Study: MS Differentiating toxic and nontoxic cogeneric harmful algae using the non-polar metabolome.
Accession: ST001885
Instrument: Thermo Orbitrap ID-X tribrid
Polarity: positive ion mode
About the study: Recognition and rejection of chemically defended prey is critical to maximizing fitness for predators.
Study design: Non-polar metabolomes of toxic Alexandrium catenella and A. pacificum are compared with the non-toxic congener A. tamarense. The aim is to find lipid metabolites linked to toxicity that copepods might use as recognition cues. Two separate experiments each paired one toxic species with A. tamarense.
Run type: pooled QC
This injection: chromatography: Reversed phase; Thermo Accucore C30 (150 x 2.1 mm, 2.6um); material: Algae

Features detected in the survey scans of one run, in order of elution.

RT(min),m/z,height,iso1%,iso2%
0.96,328.248,3.1e6,23,-
0.96,400.269,2.2e6,23,-
0.96,283.190,1.9e6,16,-
0.96,414.285,1.7e6,-,-
0.96,500.322,1.4e6,-,-
0.96,504.317,1.4e6,28,-
0.96,530.332,1.4e6,-,-
0.96,774.557,1.4e6,56,-
0.96,862.610,1.3e6,45,-
0.96,390.285,1.2e6,-,-
0.96,462.306,1.1e6,31,-
0.96,546.327,1.1e6,29,-
0.96,514.337,1.0e6,-,-
0.96,456.296,1.0e6,-,-
0.96,398.290,9.9e5,26,-
0.96,553.262,9.8e5,-,-
0.96,558.327,9.5e5,28,-
0.96,588.338,8.5e5,-,-
0.96,484.327,8.3e5,-,-
0.96,265.180,8.0e5,-,-
0.96,574.322,7.8e5,-,-
0.96,376.269,7.1e5,-,-
0.96,542.332,6.4e5,-,-
0.96,295.190,6.2e5,-,-
0.96,586.359,5.8e5,-,-
0.96,329.196,5.7e5,-,-
0.96,590.353,5.5e5,-,-
0.97,476.285,1.7e6,27,-
0.97,416.301,1.7e6,-,-
0.97,685.444,7.8e5,69,39
0.97,602.354,5.7e5,-,-
0.98,448.290,1.6e6,29,-
0.98,573.411,9.5e5,-,-
0.98,550.335,7.6e5,-,-
0.99,588.374,2.6e6,32,-
0.99,286.238,1.8e6,17,-
0.99,241.180,1.6e6,-,-
0.99,502.337,1.4e6,28,-
0.99,223.169,1.2e6,-,-
0.99,339.217,7.1e5,-,-
1.00,412.269,7.3e5,-,-
1.00,506.332,7.1e5,-,-
1.00,476.322,6.1e5,-,-
1.01,342.264,3.3e6,25,-
1.01,297.206,1.8e6,17,-
1.01,343.188,1.1e6,-,-
1.01,199.180,1.0e6,-,-
1.01,516.353,7.9e5,-,-
1.02,444.296,2.8e6,27,-
1.02,341.232,1.2e6,-,-
1.02,235.169,6.0e5,-,-
1.03,386.290,3.1e6,21,-
1.03,616.369,6.6e5,-,-
1.04,390.249,3.3e6,23,-
1.04,362.217,2.5e6,13,-
1.04,442.316,1.4e6,31,-
1.04,470.311,9.3e5,-,-
1.04,544.348,9.3e5,-,-
1.04,398.326,8.8e5,33,-
1.04,460.327,8.3e5,-,-
1.04,532.348,8.2e5,-,-
1.04,578.369,8.1e5,41,-
1.04,498.343,6.7e5,-,-
1.04,498.306,6.5e5,-,-
1.04,556.348,5.9e5,53,-
1.04,572.379,5.6e5,37,-
1.04,602.390,5.5e5,-,-
1.05,458.311,1.5e6,-,-
1.05,486.343,1.5e6,40,-
1.05,472.327,1.4e6,29,-
1.05,518.332,1.3e6,-,-
1.05,412.306,1.2e6,-,-
1.05,500.358,1.0e6,26,-
1.05,488.358,1.0e6,-,-
1.05,546.364,9.9e5,36,-
1.05,574.359,9.6e5,-,-
1.05,456.332,9.6e5,-,-
1.05,649.467,9.2e5,42,-
1.05,594.364,8.4e5,-,-
1.05,311.222,8.0e5,-,-
1.05,572.343,7.5e5,31,-
1.05,342.300,7.3e5,-,-
1.05,558.364,6.9e5,-,-
1.05,512.322,6.0e5,-,-
1.05,401.309,5.7e5,-,-
1.06,300.253,2.1e6,17,-
1.06,237.185,1.4e6,-,-
1.07,255.196,1.6e6,-,-
1.07,402.321,8.6e5,22,-
1.07,383.243,6.0e5,-,-
1.07,446.311,2.4e6,21,-
1.07,351.217,6.0e5,-,-
1.08,340.212,1.1e6,-,-
1.08,277.143,6.7e5,-,-
1.09,269.295,1.6e6,17,-
1.09,374.290,9.6e5,22,-
1.10,330.264,1.9e6,17,-
1.10,646.437,6.6e5,38,-
1.10,285.206,6.5e5,-,-
1.11,488.322,2.1e6,23,-
